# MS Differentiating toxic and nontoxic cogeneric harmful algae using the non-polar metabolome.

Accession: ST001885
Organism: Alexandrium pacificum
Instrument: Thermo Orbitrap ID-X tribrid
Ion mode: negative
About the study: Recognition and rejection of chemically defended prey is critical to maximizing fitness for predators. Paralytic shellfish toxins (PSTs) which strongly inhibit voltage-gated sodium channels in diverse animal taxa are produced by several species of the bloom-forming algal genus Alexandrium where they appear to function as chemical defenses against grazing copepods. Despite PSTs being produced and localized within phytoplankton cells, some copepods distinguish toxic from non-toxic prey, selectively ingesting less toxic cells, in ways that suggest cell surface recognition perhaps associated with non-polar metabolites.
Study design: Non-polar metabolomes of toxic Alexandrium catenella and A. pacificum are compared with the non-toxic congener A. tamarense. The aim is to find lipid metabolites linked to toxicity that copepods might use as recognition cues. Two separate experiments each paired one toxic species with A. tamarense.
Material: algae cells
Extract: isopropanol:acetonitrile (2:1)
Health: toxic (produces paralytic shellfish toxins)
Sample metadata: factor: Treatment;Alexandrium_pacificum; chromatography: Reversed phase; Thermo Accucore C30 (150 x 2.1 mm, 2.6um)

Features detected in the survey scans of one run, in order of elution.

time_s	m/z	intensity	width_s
178	852.629	2.3e5	4
178	879.620	1.9e5	5
178	853.580	1.4e6	4
178	467.448	1.4e6	10
178	525.490	8.5e5	13
178	747.578	6.2e5	36
178	775.610	4.7e5	13
178	782.624	4.4e5	22
178	726.597	3.1e5	8
178	231.932	2.6e5	7
178	648.529	2.4e5	9
178	623.398	2.2e5	3
178	754.629	2.1e5	8
179	409.369	9.6e5	11
179	696.506	8.4e5	4
179	810.655	2.8e5	7
179	829.467	5.7e5	3
179	691.479	3.8e5	6
179	698.565	2.9e5	5
179	908.487	2.6e5	4
180	618.458	4.9e5	4
180	1565.965	2.8e5	4
180	827.496	2.7e5	3
180	507.406	2.7e5	8
180	613.460	1.0e6	12
180	564.344	9.9e5	3
180	668.511	5.1e5	5
180	691.470	3.5e5	4
180	1634.994	3.4e5	3
180	762.597	2.0e5	6
181	773.500	1.4e6	8
181	629.455	1.3e6	7
181	907.483	4.2e5	4
182	741.495	6.1e5	6
182	614.463	4.6e5	10
182	940.524	4.4e5	2
182	851.495	4.2e5	3
182	411.384	3.6e5	11
182	615.457	3.5e5	6
182	764.649	2.6e5	6
183	737.452	1.4e6	4
183	877.678	4.9e5	17
183	631.452	3.1e5	10
183	821.493	2.6e5	3
183	1005.580	1.7e6	4
183	837.585	3.5e5	3
183	469.427	2.7e5	13
183	895.652	2.1e5	4
184	764.436	8.3e5	3
184	1093.617	7.5e5	3
184	682.534	4.1e5	13
184	905.673	3.3e5	14
185	539.506	1.2e6	13
185	764.613	6.4e5	15
185	781.478	5.6e5	4
185	865.678	5.0e5	13
185	669.567	4.2e5	16
185	683.583	4.2e5	6
185	489.336	4.1e5	5
185	791.677	4.0e5	4
185	703.456	3.8e5	10
185	685.518	3.6e5	9
185	935.720	3.6e5	18
185	839.626	3.0e5	11
185	717.568	2.8e5	8
185	569.442	2.6e5	5
185	625.541	1.4e6	8
185	591.499	1.4e6	25
185	781.620	9.3e5	34
185	723.614	8.1e5	10
185	663.448	8.1e5	7
185	719.583	7.7e5	11
185	752.613	7.3e5	11
185	629.491	4.6e5	5
185	641.463	4.4e5	5
185	501.409	4.2e5	3
185	839.662	3.8e5	9
185	734.602	3.8e5	12
185	806.660	3.7e5	10
185	469.390	3.3e5	3
185	863.625	2.9e5	4
185	669.495	2.8e5	4
185	797.615	2.7e5	4
185	838.686	2.7e5	6
185	921.668	2.7e5	4
185	909.668	2.7e5	9
185	681.494	2.2e5	6
186	709.599	1.5e6	6
186	765.625	1.4e6	12
186	695.583	1.3e6	24
186	480.415	1.3e6	6
186	681.567	1.1e6	20
186	807.636	9.0e5	12
186	738.597	8.6e5	8
186	777.625	8.4e5	13
186	821.652	8.1e5	15
186	750.634	7.3e5	12
186	725.594	7.2e5	5
186	835.667	7.1e5	4
186	667.588	7.0e5	5
186	681.604	6.4e5	7
186	482.467	6.2e5	6
186	231.932	5.2e5	6
186	810.655	5.0e5	9
186	573.465	5.0e5	4
186	640.560	4.9e5	11
186	879.693	4.6e5	11
186	597.546	4.3e5	9
186	833.651	4.3e5	28
186	806.623	4.3e5	11
186	384.190	4.3e5	2
186	159.975	4.2e5	4
186	689.572	4.1e5	13
186	673.468	4.0e5	11
186	789.625	4.0e5	17
186	864.665	4.0e5	8
186	781.656	3.7e5	10
186	615.476	3.6e5	9
186	820.639	3.5e5	14
186	891.694	3.4e5	24
186	699.497	3.2e5	9
186	796.603	3.2e5	9
186	683.529	2.9e5	6
186	848.670	2.8e5	5
186	671.502	2.8e5	18
186	825.683	2.6e5	10
186	922.708	2.5e5	3
186	819.600	2.3e5	7
186	762.634	2.1e5	5
186	831.482	1.2e6	3
186	749.594	1.2e6	18
186	855.595	8.9e5	4
186	669.404	8.4e5	3
186	795.636	8.1e5	3
186	283.265	8.0e5	2
186	722.602	7.1e5	10
186	355.321	6.3e5	4
186	791.511	5.4e5	7
186	695.619	5.2e5	6
186	905.709	3.8e5	22
186	795.672	3.7e5	9
186	907.688	3.7e5	24
186	895.688	3.4e5	14
186	891.657	3.4e5	15
186	850.650	3.3e5	8
186	861.647	3.0e5	17
186	748.581	2.9e5	3
186	881.673	2.9e5	15
186	878.681	2.9e5	16
186	729.544	2.7e5	4
186	933.704	2.6e5	10
186	557.434	2.6e5	7
186	708.623	2.5e5	7
186	951.715	2.4e5	9
187	751.609	1.2e6	19
187	790.548	7.9e5	3
187	1638.024	7.1e5	2
187	753.625	5.6e5	9
187	955.489	5.5e5	2
187	173.435	5.5e5	8
187	893.709	4.3e5	7
187	794.660	4.2e5	12
187	599.481	3.1e5	4
187	949.735	2.7e5	8
187	740.613	2.6e5	5
188	481.463	1.6e6	9
188	909.498	7.5e5	4
188	627.476	3.2e5	7
188	654.576	3.1e5	25
188	715.479	3.1e5	11
188	571.449	3.0e5	15
188	867.693	2.8e5	26
188	937.699	2.4e5	9
188	574.414	9.0e5	4
188	662.446	6.4e5	4
188	749.569	4.8e5	3
188	853.511	4.8e5	3
188	583.521	2.8e5	4
188	696.550	2.8e5	18
188	709.526	2.3e5	7
189	741.471	1.3e6	4
189	866.579	7.1e5	3
189	593.405	6.0e5	3
189	813.483	4.8e5	3
189	939.530	4.7e5	4
189	625.468	3.7e5	5
189	537.481	3.0e5	4
189	841.570	2.7e5	6
189	561.488	2.6e5	10
189	738.561	2.3e5	4
189	676.560	2.1e5	7
189	515.425	5.5e5	8
189	1559.980	4.4e5	2
189	906.712	2.5e5	8
189	369.301	2.4e5	8
189	421.369	2.3e5	4
190	728.459	4.2e5	3
190	923.720	3.3e5	9
190	817.656	3.1e5	3
190	848.670	2.1e5	3
